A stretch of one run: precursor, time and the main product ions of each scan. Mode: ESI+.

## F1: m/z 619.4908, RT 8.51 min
<pre>
pk 158.963 9.0
pk 264.267 11.0
pk 270.916 8.6
pk 281.845 8.7
pk 289.954 12.3
pk 307.955 9.6
pk 311.941 8.7
pk 339.247 37.1
pk 340.247 9.0
pk 363.261 9.3
pk 412.186 9.3
pk 455.998 8.6
pk 558.010 11.7
pk 619.488 100.0
</pre>

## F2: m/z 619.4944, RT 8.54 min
<pre>
pk 125.123 18.8
pk 155.103 20.9
pk 228.116 35.8
pk 284.805 23.1
pk 331.959 17.9
pk 332.965 26.8
pk 337.233 18.1
pk 339.251 100.0
pk 339.298 23.3
pk 340.256 72.2
pk 351.012 17.9
pk 540.007 19.3
pk 564.595 22.6
pk 617.497 31.3
</pre>

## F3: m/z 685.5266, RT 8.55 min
<pre>
pk 175.120 25.6
pk 242.842 24.1
pk 243.243 28.4
pk 261.218 100.0
pk 291.210 50.3
pk 319.258 23.8
pk 358.764 25.6
pk 361.304 25.3
pk 367.215 26.5
pk 377.305 23.1
pk 386.033 25.9
pk 539.285 29.3
pk 613.068 23.5
pk 649.840 35.8
</pre>

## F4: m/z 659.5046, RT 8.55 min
<pre>
pk 209.186 7.5
pk 228.122 9.3
pk 271.152 5.2
pk 339.135 7.5
pk 487.290 4.4
pk 576.924 4.5
pk 602.474 4.9
pk 603.448 6.3
pk 624.473 8.8
pk 648.823 8.0
pk 655.955 11.6
pk 657.427 4.6
pk 657.505 14.7
pk 659.503 100.0
</pre>

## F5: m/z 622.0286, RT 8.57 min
<pre>
pk 228.116 23.7
pk 228.914 6.6
pk 269.940 9.9
pk 324.116 7.2
pk 331.953 9.7
pk 339.243 12.4
pk 415.972 7.0
pk 540.008 13.9
pk 619.086 7.2
pk 619.425 12.4
pk 619.494 48.1
pk 620.066 7.7
pk 620.487 52.2
pk 622.027 100.0
</pre>

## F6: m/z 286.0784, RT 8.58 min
<pre>
pk 126.056 12.3
pk 213.966 16.9
pk 228.122 100.0
pk 228.168 17.4
pk 242.094 16.7
pk 245.873 16.0
pk 279.908 16.9
</pre>

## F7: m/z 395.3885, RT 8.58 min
<pre>
pk 83.079 14.9
pk 85.106 18.3
pk 115.072 18.1
pk 136.120 22.7
pk 143.096 18.6
pk 155.106 23.6
pk 177.168 19.3
pk 226.108 14.7
pk 228.118 100.0
pk 244.843 18.6
pk 247.243 22.0
pk 338.346 20.9
pk 377.379 32.6
pk 379.315 24.3
</pre>

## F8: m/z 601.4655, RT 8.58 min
<pre>
pk 101.053 54.9
pk 172.104 71.3
pk 179.975 59.0
pk 228.119 100.0
pk 301.152 60.6
pk 303.812 67.2
pk 319.959 80.3
pk 350.959 60.6
pk 359.310 78.7
pk 380.257 78.7
pk 415.354 68.0
pk 439.289 67.2
pk 483.304 67.2
pk 513.341 88.5
</pre>

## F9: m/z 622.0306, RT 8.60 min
<pre>
pk 292.922 8.5
pk 319.759 8.0
pk 337.262 9.7
pk 351.950 11.9
pk 429.316 9.2
pk 455.986 11.2
pk 477.995 11.9
pk 517.519 8.2
pk 558.004 9.7
pk 618.628 7.5
pk 619.420 8.7
pk 619.485 30.4
pk 619.523 13.3
pk 622.027 100.0
</pre>

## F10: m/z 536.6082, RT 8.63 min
<pre>
pk 95.085 7.8
pk 126.130 11.0
pk 254.829 8.3
pk 282.274 14.4
pk 283.280 12.9
pk 284.342 6.5
pk 286.304 9.0
pk 303.122 10.9
pk 339.293 8.2
pk 345.044 10.8
pk 352.279 6.5
pk 533.389 7.1
pk 534.583 12.5
pk 536.612 100.0
</pre>

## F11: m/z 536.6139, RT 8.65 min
<pre>
pk 228.133 6.8
pk 230.160 7.5
pk 266.999 6.8
pk 271.275 6.4
pk 282.277 15.4
pk 283.298 8.1
pk 299.347 7.0
pk 317.300 6.7
pk 357.073 7.4
pk 363.808 5.8
pk 489.087 7.5
pk 518.286 6.7
pk 533.453 6.0
pk 536.613 100.0
</pre>

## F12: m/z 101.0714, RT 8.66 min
<pre>
pk 100.078 15.0
pk 100.509 15.0
pk 101.071 100.0
</pre>

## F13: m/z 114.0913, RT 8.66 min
<pre>
pk 113.108 10.7
pk 114.092 100.0
pk 114.462 4.1
</pre>

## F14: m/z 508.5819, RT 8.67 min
<pre>
pk 117.091 6.3
pk 170.197 8.5
pk 184.887 9.6
pk 228.114 10.9
pk 242.849 4.0
pk 252.114 5.6
pk 272.980 6.1
pk 285.834 6.5
pk 296.324 5.3
pk 299.347 4.3
pk 307.029 8.7
pk 389.951 7.2
pk 506.571 33.7
pk 508.579 100.0
</pre>

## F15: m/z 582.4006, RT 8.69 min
<pre>
pk 99.108 4.8
pk 118.097 6.0
pk 135.098 4.9
pk 175.130 4.6
pk 206.084 4.8
pk 327.244 4.7
pk 356.009 5.7
pk 385.247 6.1
pk 411.996 5.7
pk 413.333 5.6
pk 577.540 5.4
pk 579.660 14.6
pk 580.646 11.4
pk 582.402 100.0
</pre>

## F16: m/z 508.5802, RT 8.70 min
<pre>
pk 222.980 5.7
pk 223.133 5.9
pk 228.119 19.2
pk 256.296 5.6
pk 270.309 7.9
pk 298.348 5.3
pk 306.245 5.5
pk 325.050 5.4
pk 339.121 5.0
pk 369.282 9.6
pk 460.985 5.3
pk 469.328 5.0
pk 506.571 9.9
pk 508.578 100.0
</pre>

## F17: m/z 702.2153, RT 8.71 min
<pre>
pk 147.062 28.6
pk 223.064 60.2
pk 281.051 79.5
pk 285.005 32.6
pk 342.022 28.2
pk 343.014 28.4
pk 355.069 100.0
pk 371.096 97.7
pk 372.098 70.0
pk 429.089 73.1
pk 431.089 31.9
pk 445.123 75.1
pk 667.188 31.8
pk 702.209 34.7
</pre>

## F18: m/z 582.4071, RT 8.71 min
<pre>
pk 231.201 3.0
pk 275.195 3.3
pk 289.245 3.0
pk 316.195 3.0
pk 331.211 4.4
pk 332.207 3.5
pk 385.214 3.2
pk 513.856 2.8
pk 543.241 3.5
pk 545.479 3.1
pk 579.614 2.8
pk 579.665 4.9
pk 580.638 3.2
pk 582.399 100.0
</pre>

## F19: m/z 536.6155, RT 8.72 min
<pre>
pk 85.102 80.2
pk 98.974 89.6
pk 228.123 58.5
pk 279.280 52.8
pk 281.269 55.7
pk 281.298 98.1
pk 282.281 88.7
pk 283.249 61.3
pk 284.333 71.7
pk 298.332 62.2
pk 299.298 69.8
pk 365.237 54.7
pk 527.375 78.3
pk 534.594 100.0
</pre>

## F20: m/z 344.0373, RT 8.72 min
<pre>
pk 228.024 6.1
pk 228.120 100.0
pk 229.119 19.0
pk 342.290 25.6
</pre>

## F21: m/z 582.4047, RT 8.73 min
<pre>
pk 83.085 5.1
pk 113.095 4.2
pk 118.089 4.3
pk 150.013 3.5
pk 226.100 3.4
pk 231.201 4.0
pk 561.368 3.4
pk 578.690 3.7
pk 579.391 3.4
pk 579.472 5.0
pk 579.567 3.4
pk 579.659 7.8
pk 579.932 7.8
pk 582.404 100.0
</pre>

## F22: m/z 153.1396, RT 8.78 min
<pre>
pk 152.143 19.0
pk 153.093 29.5
pk 153.115 25.9
pk 153.140 100.0
</pre>

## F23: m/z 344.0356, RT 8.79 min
<pre>
pk 223.125 4.2
pk 226.988 13.8
pk 228.118 100.0
pk 229.118 16.0
pk 261.864 14.5
pk 285.274 11.8
pk 326.310 11.8
pk 342.317 13.1
</pre>

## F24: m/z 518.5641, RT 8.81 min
<pre>
pk 97.099 18.1
pk 98.986 22.2
pk 111.116 20.4
pk 169.201 30.3
pk 256.818 20.4
pk 270.312 16.4
pk 278.817 17.8
pk 298.344 20.8
pk 360.904 15.3
pk 419.368 20.6
pk 481.296 15.3
pk 516.379 29.2
pk 516.866 33.1
pk 518.562 100.0
</pre>

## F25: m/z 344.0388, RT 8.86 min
<pre>
pk 213.111 14.8
pk 228.015 9.7
pk 228.122 100.0
pk 229.115 11.3
pk 342.184 13.9
pk 342.248 9.5
pk 342.381 10.8
</pre>

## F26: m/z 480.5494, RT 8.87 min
<pre>
pk 139.111 12.2
pk 196.861 6.7
pk 226.246 5.5
pk 229.216 4.8
pk 260.812 4.7
pk 298.348 5.0
pk 362.104 5.3
pk 365.955 4.4
pk 381.019 4.6
pk 420.942 6.4
pk 441.289 6.0
pk 465.228 4.6
pk 478.389 3.9
pk 480.550 100.0
</pre>

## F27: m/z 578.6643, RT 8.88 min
<pre>
pk 115.110 7.6
pk 174.016 12.2
pk 180.080 9.0
pk 228.119 13.7
pk 238.255 7.0
pk 244.115 11.4
pk 266.013 7.6
pk 275.030 8.1
pk 324.292 6.9
pk 412.178 9.0
pk 516.544 6.7
pk 523.044 7.0
pk 524.447 9.3
pk 578.658 100.0
</pre>

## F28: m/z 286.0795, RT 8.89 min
<pre>
pk 175.149 16.3
pk 217.886 22.8
pk 228.121 100.0
pk 229.075 5.0
pk 244.905 19.4
pk 248.977 14.7
</pre>

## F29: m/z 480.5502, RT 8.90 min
<pre>
pk 80.966 5.1
pk 98.983 5.6
pk 184.885 7.0
pk 222.059 5.9
pk 228.120 19.4
pk 228.255 6.1
pk 298.341 5.1
pk 311.154 6.9
pk 312.070 4.7
pk 384.007 6.4
pk 399.313 4.4
pk 439.129 6.9
pk 465.383 3.8
pk 480.556 100.0
</pre>

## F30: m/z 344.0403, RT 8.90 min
<pre>
pk 124.083 19.9
pk 141.938 37.2
pk 170.880 20.3
pk 228.123 100.0
pk 228.169 5.4
pk 229.118 29.7
pk 255.134 28.4
pk 342.277 37.8
</pre>

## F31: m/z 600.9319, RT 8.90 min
<pre>
pk 101.097 23.2
pk 115.112 36.0
pk 116.119 30.7
pk 124.090 21.1
pk 159.137 34.1
pk 165.983 22.1
pk 173.135 22.1
pk 173.156 100.0
pk 190.156 26.7
pk 231.186 40.3
pk 233.175 68.8
pk 264.133 22.7
pk 371.268 32.8
pk 428.319 23.5
</pre>

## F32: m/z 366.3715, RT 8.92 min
<pre>
pk 109.102 29.4
pk 137.132 24.6
pk 175.955 26.2
pk 190.901 15.9
pk 198.859 16.2
pk 208.888 22.0
pk 228.119 100.0
pk 229.130 23.6
pk 275.268 11.7
pk 284.296 34.3
pk 347.160 9.4
pk 349.335 22.0
pk 350.349 5.5
</pre>

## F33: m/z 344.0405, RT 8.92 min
<pre>
pk 194.064 29.6
pk 228.121 100.0
pk 229.123 4.3
pk 297.301 13.7
pk 304.974 16.8
pk 326.076 14.9
</pre>

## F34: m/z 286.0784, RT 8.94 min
<pre>
pk 95.083 17.5
pk 162.105 18.3
pk 228.123 100.0
pk 228.881 4.7
pk 229.116 16.9
pk 284.116 19.5
pk 284.296 14.2
pk 286.077 10.8
</pre>

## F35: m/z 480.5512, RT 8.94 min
<pre>
pk 157.094 7.3
pk 184.972 6.3
pk 228.117 15.0
pk 230.132 8.2
pk 231.210 5.0
pk 242.843 4.6
pk 285.287 4.6
pk 350.256 6.4
pk 397.153 6.0
pk 439.355 6.3
pk 463.275 8.2
pk 477.954 5.0
pk 478.529 3.9
pk 480.547 100.0
</pre>

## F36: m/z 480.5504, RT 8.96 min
<pre>
pk 154.093 6.4
pk 226.248 6.9
pk 228.121 20.8
pk 254.828 6.0
pk 275.130 7.0
pk 284.997 7.3
pk 297.350 9.6
pk 298.349 10.7
pk 364.967 4.7
pk 365.812 4.9
pk 422.214 5.3
pk 424.206 6.9
pk 441.312 4.9
pk 480.548 100.0
</pre>

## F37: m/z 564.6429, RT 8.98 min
<pre>
pk 144.108 22.4
pk 173.025 20.6
pk 228.120 100.0
pk 229.114 28.7
pk 274.102 29.5
pk 282.282 75.2
pk 283.279 29.2
pk 298.354 35.0
pk 299.306 23.2
pk 310.309 43.8
pk 311.328 21.1
pk 444.931 23.5
pk 509.073 20.6
pk 562.621 71.2
</pre>

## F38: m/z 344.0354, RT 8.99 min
<pre>
pk 228.119 100.0
pk 228.169 25.4
pk 327.188 9.2
</pre>

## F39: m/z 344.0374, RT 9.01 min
<pre>
pk 139.144 12.9
pk 158.150 15.5
pk 225.014 11.9
pk 226.119 16.9
pk 228.117 100.0
pk 228.181 6.6
pk 283.226 13.8
pk 287.090 17.1
pk 325.261 17.3
pk 342.360 12.4
</pre>

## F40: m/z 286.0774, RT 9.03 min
<pre>
pk 80.947 29.7
pk 149.096 12.1
pk 205.045 12.1
pk 227.082 5.7
pk 228.118 100.0
pk 228.155 12.7
pk 229.123 15.1
pk 230.897 11.3
pk 284.253 12.4
pk 284.335 12.4
</pre>

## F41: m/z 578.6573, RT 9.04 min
<pre>
pk 101.069 10.5
pk 197.006 5.4
pk 228.116 27.5
pk 251.195 6.2
pk 282.293 9.0
pk 296.270 6.3
pk 298.101 7.6
pk 325.083 5.7
pk 357.149 6.0
pk 373.098 5.4
pk 518.077 6.7
pk 521.563 8.0
pk 576.460 5.3
pk 578.659 100.0
</pre>

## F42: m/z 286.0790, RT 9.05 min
<pre>
pk 209.041 9.8
pk 226.098 6.7
pk 228.117 100.0
pk 229.120 18.7
pk 269.139 8.6
pk 284.345 10.1
pk 286.078 24.3
</pre>

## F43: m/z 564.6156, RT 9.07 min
<pre>
pk 111.115 7.3
pk 206.136 6.7
pk 228.121 31.3
pk 281.292 8.0
pk 282.275 16.8
pk 283.286 7.4
pk 298.344 7.4
pk 310.318 25.7
pk 311.309 8.9
pk 465.048 6.0
pk 479.225 6.1
pk 562.637 9.5
pk 563.005 9.3
pk 564.607 100.0
</pre>

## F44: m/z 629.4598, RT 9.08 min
<pre>
pk 101.100 17.4
pk 117.088 33.3
pk 136.087 18.4
pk 152.085 26.4
pk 173.155 100.0
pk 228.127 44.0
pk 251.181 23.9
pk 256.119 13.5
pk 277.004 13.5
pk 313.104 19.8
pk 371.129 13.9
pk 372.241 13.5
pk 475.295 15.1
pk 561.415 13.3
</pre>

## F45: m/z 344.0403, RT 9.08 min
<pre>
pk 107.964 9.5
pk 142.904 4.1
pk 177.067 8.0
pk 228.121 100.0
pk 228.213 14.3
pk 325.286 5.5
</pre>

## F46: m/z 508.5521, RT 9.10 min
<pre>
pk 98.985 100.0
pk 183.209 58.1
pk 254.297 53.3
pk 257.302 54.3
pk 270.314 78.1
pk 282.311 75.2
pk 284.328 96.2
pk 306.174 53.3
pk 363.894 52.4
pk 399.163 59.0
pk 406.140 81.9
pk 447.349 67.6
pk 469.354 88.6
pk 506.560 91.5
</pre>

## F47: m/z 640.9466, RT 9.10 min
<pre>
pk 107.959 5.5
pk 173.153 11.8
pk 228.122 8.0
pk 233.173 6.4
pk 244.165 6.6
pk 283.262 5.5
pk 354.224 3.9
pk 391.303 5.0
pk 445.325 4.4
pk 480.270 5.5
pk 487.313 5.5
pk 638.469 11.1
pk 639.420 7.4
pk 640.947 100.0
</pre>

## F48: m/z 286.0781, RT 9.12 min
<pre>
pk 150.113 11.1
pk 200.079 10.5
pk 226.212 6.0
pk 227.201 6.0
pk 228.119 100.0
pk 229.121 22.7
</pre>

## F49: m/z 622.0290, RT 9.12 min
<pre>
pk 119.095 7.6
pk 175.132 15.4
pk 180.910 8.4
pk 206.137 8.5
pk 233.164 9.1
pk 289.949 9.5
pk 302.128 8.4
pk 371.974 8.2
pk 436.965 7.2
pk 480.290 7.9
pk 494.008 9.0
pk 564.598 12.4
pk 619.476 10.9
pk 622.023 100.0
</pre>

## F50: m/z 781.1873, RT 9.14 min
<pre>
pk 101.062 23.3
pk 268.992 32.4
pk 283.049 15.2
pk 341.017 17.4
pk 355.062 24.3
pk 360.023 15.4
pk 371.103 46.6
pk 372.096 33.2
pk 373.093 30.8
pk 432.090 17.4
pk 562.423 15.4
pk 722.969 18.0
pk 779.236 26.1
pk 781.186 100.0
</pre>

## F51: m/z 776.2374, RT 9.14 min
<pre>
pk 223.066 64.7
pk 227.174 50.2
pk 251.961 41.3
pk 281.048 54.5
pk 297.079 81.7
pk 299.058 59.6
pk 355.069 94.0
pk 355.101 43.4
pk 356.067 53.6
pk 371.103 100.0
pk 429.085 43.0
pk 429.113 43.8
pk 445.130 62.5
pk 503.111 42.1
</pre>

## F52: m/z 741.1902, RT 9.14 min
<pre>
pk 175.135 33.6
pk 228.124 36.7
pk 281.054 100.0
pk 299.061 49.8
pk 300.071 28.8
pk 322.073 32.3
pk 341.019 48.5
pk 349.111 39.7
pk 367.134 31.0
pk 418.988 37.5
pk 429.090 74.7
pk 535.128 37.1
pk 586.878 33.6
pk 733.849 29.7
</pre>

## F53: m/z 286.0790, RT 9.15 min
<pre>
pk 115.075 13.7
pk 121.103 8.8
pk 145.941 10.0
pk 171.050 11.2
pk 228.117 100.0
pk 228.173 6.0
pk 229.131 10.5
pk 242.282 10.4
pk 284.292 13.6
pk 284.330 8.2
</pre>

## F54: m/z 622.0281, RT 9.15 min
<pre>
pk 188.029 9.3
pk 228.117 38.6
pk 243.933 8.7
pk 250.909 10.2
pk 255.206 7.3
pk 291.941 9.5
pk 333.943 8.5
pk 415.997 8.7
pk 421.080 8.8
pk 433.231 7.5
pk 557.993 8.8
pk 578.968 9.1
pk 619.438 17.1
pk 622.028 100.0
</pre>

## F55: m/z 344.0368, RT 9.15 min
<pre>
pk 226.106 22.5
pk 228.121 100.0
pk 228.735 4.2
pk 229.129 24.7
pk 286.122 16.2
pk 309.210 17.5
pk 342.320 14.9
</pre>

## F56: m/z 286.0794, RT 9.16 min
<pre>
pk 151.150 9.0
pk 179.177 10.1
pk 228.120 100.0
pk 284.291 27.7
</pre>

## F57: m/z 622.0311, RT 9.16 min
<pre>
pk 185.970 8.9
pk 224.995 6.6
pk 268.927 6.4
pk 292.006 9.1
pk 311.951 9.7
pk 324.304 6.8
pk 427.239 9.9
pk 541.009 6.4
pk 565.613 6.7
pk 603.529 7.2
pk 619.373 6.9
pk 619.445 12.2
pk 619.897 7.7
pk 622.029 100.0
</pre>

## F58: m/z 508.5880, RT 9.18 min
<pre>
pk 107.967 35.7
pk 213.012 49.7
pk 228.128 87.0
pk 256.258 47.0
pk 266.194 36.8
pk 293.189 43.2
pk 298.351 27.6
pk 299.350 28.6
pk 323.228 39.4
pk 385.335 40.5
pk 407.797 27.0
pk 449.301 41.6
pk 492.027 30.3
pk 506.570 100.0
</pre>

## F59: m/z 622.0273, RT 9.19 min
<pre>
pk 175.141 13.0
pk 207.137 12.0
pk 228.122 20.2
pk 229.924 12.0
pk 283.261 10.7
pk 289.939 12.8
pk 331.961 10.5
pk 393.138 10.9
pk 394.107 11.1
pk 451.914 10.3
pk 563.589 10.0
pk 564.603 16.7
pk 565.614 11.9
pk 622.029 100.0
</pre>

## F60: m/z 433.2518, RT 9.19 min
<pre>
pk 80.946 16.0
pk 205.096 13.6
pk 228.050 8.2
pk 228.122 100.0
pk 229.121 8.9
pk 229.990 8.3
pk 313.004 8.6
</pre>

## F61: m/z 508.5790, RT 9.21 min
<pre>
pk 80.947 5.4
pk 88.049 6.2
pk 111.113 5.8
pk 125.085 6.3
pk 187.186 6.3
pk 225.884 5.1
pk 228.122 9.5
pk 284.293 13.4
pk 296.322 5.5
pk 467.188 6.3
pk 489.783 5.3
pk 506.331 5.2
pk 506.579 13.5
pk 508.578 100.0
</pre>

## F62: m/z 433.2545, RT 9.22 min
<pre>
pk 172.068 19.0
pk 174.998 10.3
pk 179.015 12.4
pk 228.027 11.3
pk 228.087 13.3
pk 228.121 100.0
pk 229.122 12.2
pk 231.077 11.3
pk 282.108 14.6
pk 341.015 10.3
pk 374.183 11.1
pk 394.978 9.4
pk 399.250 10.5
pk 417.185 11.1
</pre>

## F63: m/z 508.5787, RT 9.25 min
<pre>
pk 198.952 6.9
pk 228.116 6.3
pk 235.087 6.0
pk 256.300 6.3
pk 299.350 4.7
pk 337.000 4.4
pk 382.126 6.4
pk 414.371 6.4
pk 449.284 6.2
pk 470.181 4.8
pk 506.525 6.3
pk 506.579 6.2
pk 507.001 5.5
pk 508.578 100.0
</pre>

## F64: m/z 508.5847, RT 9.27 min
<pre>
pk 176.025 3.9
pk 177.107 2.5
pk 228.127 2.9
pk 284.296 2.4
pk 286.076 3.3
pk 298.347 2.7
pk 299.342 2.9
pk 385.062 2.4
pk 385.392 2.8
pk 467.376 2.8
pk 469.327 2.6
pk 490.494 2.6
pk 506.559 15.1
pk 508.580 100.0
</pre>

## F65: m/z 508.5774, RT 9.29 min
<pre>
pk 200.858 5.6
pk 228.120 10.9
pk 254.237 8.0
pk 287.819 5.9
pk 299.348 6.6
pk 302.151 5.8
pk 318.146 5.6
pk 389.154 7.1
pk 441.760 5.8
pk 450.370 5.8
pk 469.414 9.2
pk 491.216 6.7
pk 506.562 19.8
pk 508.580 100.0
</pre>

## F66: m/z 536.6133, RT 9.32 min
<pre>
pk 147.058 11.5
pk 184.023 9.5
pk 198.867 13.4
pk 206.143 11.7
pk 229.118 11.7
pk 281.293 13.4
pk 282.276 37.9
pk 282.308 7.9
pk 299.304 9.2
pk 316.798 9.3
pk 319.798 8.2
pk 364.793 8.0
pk 408.793 7.9
pk 536.613 100.0
</pre>

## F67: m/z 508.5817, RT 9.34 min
<pre>
pk 98.982 4.5
pk 228.118 11.4
pk 234.128 6.9
pk 256.297 4.5
pk 282.284 7.1
pk 338.824 5.0
pk 340.892 5.2
pk 424.907 3.5
pk 429.295 5.5
pk 452.192 4.0
pk 462.356 4.8
pk 506.516 5.4
pk 506.562 19.4
pk 508.580 100.0
</pre>

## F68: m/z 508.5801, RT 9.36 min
<pre>
pk 101.072 4.0
pk 185.975 3.4
pk 228.117 6.5
pk 267.259 3.3
pk 270.315 4.9
pk 284.338 3.5
pk 298.348 3.1
pk 409.270 5.2
pk 420.178 3.5
pk 447.356 5.1
pk 466.910 3.9
pk 506.029 3.9
pk 506.567 12.4
pk 508.577 100.0
</pre>

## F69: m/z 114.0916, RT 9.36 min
<pre>
pk 103.947 16.6
pk 114.092 100.0
</pre>

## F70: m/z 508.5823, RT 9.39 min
<pre>
pk 138.062 6.0
pk 228.123 6.1
pk 270.315 6.0
pk 282.961 4.9
pk 298.341 5.3
pk 304.973 5.9
pk 316.007 5.2
pk 324.120 6.7
pk 447.891 4.6
pk 463.178 6.4
pk 470.384 5.9
pk 506.507 5.5
pk 506.569 15.8
pk 508.581 100.0
</pre>

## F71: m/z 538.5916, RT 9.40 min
<pre>
pk 228.124 8.3
pk 281.301 7.3
pk 282.275 53.1
pk 284.281 6.7
pk 286.311 10.7
pk 299.304 12.6
pk 354.154 8.5
pk 357.308 8.9
pk 383.034 7.9
pk 459.819 10.1
pk 518.496 8.5
pk 536.342 6.1
pk 536.613 58.4
pk 538.596 100.0
</pre>

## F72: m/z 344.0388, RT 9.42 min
<pre>
pk 133.087 10.9
pk 210.108 8.4
pk 225.188 10.5
pk 228.121 100.0
pk 229.122 7.8
pk 241.236 6.0
pk 266.047 4.6
pk 319.924 6.7
pk 339.059 6.1
</pre>

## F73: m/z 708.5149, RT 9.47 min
<pre>
pk 327.074 53.5
pk 383.138 51.4
pk 439.198 56.5
pk 440.205 19.5
pk 495.265 100.0
pk 496.264 36.8
pk 551.331 18.8
pk 552.341 22.0
pk 607.391 56.6
pk 608.397 19.7
pk 663.458 81.7
pk 664.456 19.5
pk 705.479 16.2
pk 708.516 79.5
</pre>

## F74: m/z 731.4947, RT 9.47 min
<pre>
pk 115.111 28.9
pk 221.110 28.6
pk 228.131 28.6
pk 230.128 27.8
pk 327.075 29.3
pk 430.959 31.5
pk 441.204 36.6
pk 549.371 30.4
pk 551.326 43.6
pk 670.471 37.7
pk 686.439 89.0
pk 687.443 100.0
pk 688.444 93.4
pk 700.502 33.7
</pre>

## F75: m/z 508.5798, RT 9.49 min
<pre>
pk 82.989 10.3
pk 107.967 5.4
pk 113.137 7.0
pk 271.317 5.4
pk 281.135 5.5
pk 284.324 7.1
pk 285.038 6.2
pk 318.028 7.4
pk 420.948 7.0
pk 451.030 7.9
pk 468.981 7.1
pk 491.286 5.5
pk 506.568 24.2
pk 508.577 100.0
</pre>

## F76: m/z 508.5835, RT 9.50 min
<pre>
pk 141.159 5.0
pk 191.030 5.8
pk 228.120 14.1
pk 228.159 5.6
pk 259.204 6.3
pk 270.306 7.0
pk 298.342 6.1
pk 302.984 6.9
pk 306.206 4.4
pk 388.217 6.6
pk 447.385 5.3
pk 467.039 6.1
pk 506.571 10.4
pk 508.581 100.0
</pre>

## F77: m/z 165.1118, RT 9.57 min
<pre>
pk 80.947 100.0
pk 148.086 66.6
</pre>

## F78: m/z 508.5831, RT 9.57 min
<pre>
pk 85.102 69.0
pk 98.985 46.2
pk 228.110 42.9
pk 254.281 77.7
pk 254.915 37.5
pk 265.192 91.3
pk 274.112 46.2
pk 288.083 45.1
pk 302.145 48.4
pk 447.385 84.8
pk 465.398 36.4
pk 466.861 48.4
pk 469.383 100.0
pk 506.557 84.8
</pre>

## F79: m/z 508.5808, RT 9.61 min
<pre>
pk 82.988 8.0
pk 127.148 6.0
pk 183.214 14.5
pk 184.220 7.3
pk 228.118 12.5
pk 255.054 4.9
pk 265.200 6.1
pk 284.327 5.3
pk 286.329 5.6
pk 343.050 6.3
pk 449.364 5.0
pk 469.371 6.2
pk 506.570 9.6
pk 508.582 100.0
</pre>

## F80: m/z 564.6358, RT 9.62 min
<pre>
pk 228.124 100.0
pk 261.965 25.2
pk 282.278 99.2
pk 283.116 26.7
pk 283.286 26.7
pk 309.327 31.5
pk 312.361 27.4
pk 360.162 32.2
pk 524.153 28.9
pk 532.576 34.4
pk 562.123 34.8
pk 562.585 28.9
pk 562.626 70.7
pk 563.104 27.4
</pre>

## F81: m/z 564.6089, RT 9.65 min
<pre>
pk 199.999 11.6
pk 213.009 9.4
pk 228.120 19.6
pk 228.174 10.3
pk 281.293 13.4
pk 298.348 8.7
pk 299.301 8.4
pk 310.310 24.2
pk 311.309 14.9
pk 324.792 12.0
pk 378.335 10.6
pk 499.949 8.4
pk 525.332 8.3
pk 564.605 100.0
</pre>

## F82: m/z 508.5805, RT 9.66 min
<pre>
pk 99.123 5.6
pk 101.071 7.4
pk 127.142 6.6
pk 183.228 6.2
pk 206.122 5.5
pk 228.119 7.7
pk 254.249 19.3
pk 271.270 7.5
pk 287.165 5.8
pk 302.026 6.9
pk 466.379 5.5
pk 469.380 6.0
pk 506.569 9.6
pk 508.577 100.0
</pre>

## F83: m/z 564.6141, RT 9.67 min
<pre>
pk 198.852 6.1
pk 207.022 5.3
pk 251.041 5.2
pk 260.092 5.5
pk 281.296 4.7
pk 298.350 4.8
pk 310.361 5.4
pk 312.363 6.4
pk 318.079 5.4
pk 359.984 6.7
pk 390.166 5.4
pk 527.153 6.3
pk 562.590 11.2
pk 564.612 100.0
</pre>

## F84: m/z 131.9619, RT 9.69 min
<pre>
pk 103.955 6.4
pk 121.967 100.0
pk 131.962 31.9
</pre>

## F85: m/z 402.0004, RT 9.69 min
<pre>
pk 213.036 17.2
pk 218.074 10.2
pk 228.119 100.0
pk 283.840 10.4
pk 286.102 11.8
pk 378.172 16.8
pk 400.366 9.2
</pre>

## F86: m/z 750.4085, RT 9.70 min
<pre>
pk 471.153 5.4
pk 693.350 21.2
pk 694.348 8.9
pk 695.358 6.7
pk 696.354 4.9
pk 709.381 100.0
pk 710.383 50.8
pk 711.379 59.4
pk 712.383 13.5
pk 713.383 7.4
pk 750.403 32.9
</pre>

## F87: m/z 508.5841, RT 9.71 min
<pre>
pk 191.028 5.0
pk 228.116 5.0
pk 247.129 5.5
pk 254.249 5.7
pk 256.117 5.5
pk 264.988 4.3
pk 286.032 5.3
pk 287.170 6.3
pk 447.418 8.4
pk 452.351 6.3
pk 469.381 5.5
pk 505.327 4.1
pk 506.569 13.5
pk 508.580 100.0
</pre>

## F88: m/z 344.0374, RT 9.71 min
<pre>
pk 80.947 9.0
pk 86.060 12.1
pk 127.880 8.0
pk 172.044 10.7
pk 202.988 9.4
pk 205.199 12.2
pk 219.932 5.9
pk 228.120 100.0
pk 229.126 24.5
pk 236.036 4.6
pk 307.072 9.4
pk 320.886 7.2
</pre>

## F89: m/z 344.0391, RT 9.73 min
<pre>
pk 226.271 10.9
pk 228.120 100.0
pk 229.123 15.1
pk 238.107 5.6
pk 255.004 7.0
pk 342.267 4.4
</pre>

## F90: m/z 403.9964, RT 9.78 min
<pre>
pk 200.117 13.7
pk 200.856 12.7
pk 228.118 100.0
pk 229.128 24.8
pk 282.935 18.6
pk 286.082 19.8
pk 333.138 18.4
pk 346.985 13.7
pk 359.137 18.2
pk 360.169 12.0
pk 360.898 5.0
</pre>

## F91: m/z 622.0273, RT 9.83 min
<pre>
pk 112.897 12.2
pk 228.120 27.9
pk 249.990 12.2
pk 268.919 14.9
pk 306.918 11.0
pk 331.955 10.3
pk 404.834 11.3
pk 438.795 13.1
pk 467.298 11.9
pk 540.997 13.0
pk 560.513 10.9
pk 619.386 10.3
pk 620.443 17.9
pk 622.033 100.0
</pre>

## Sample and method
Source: Homo sapiens
MS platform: maXis
Preparation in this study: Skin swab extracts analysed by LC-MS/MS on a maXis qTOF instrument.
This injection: material: skin swab extract
Project: skin swabs
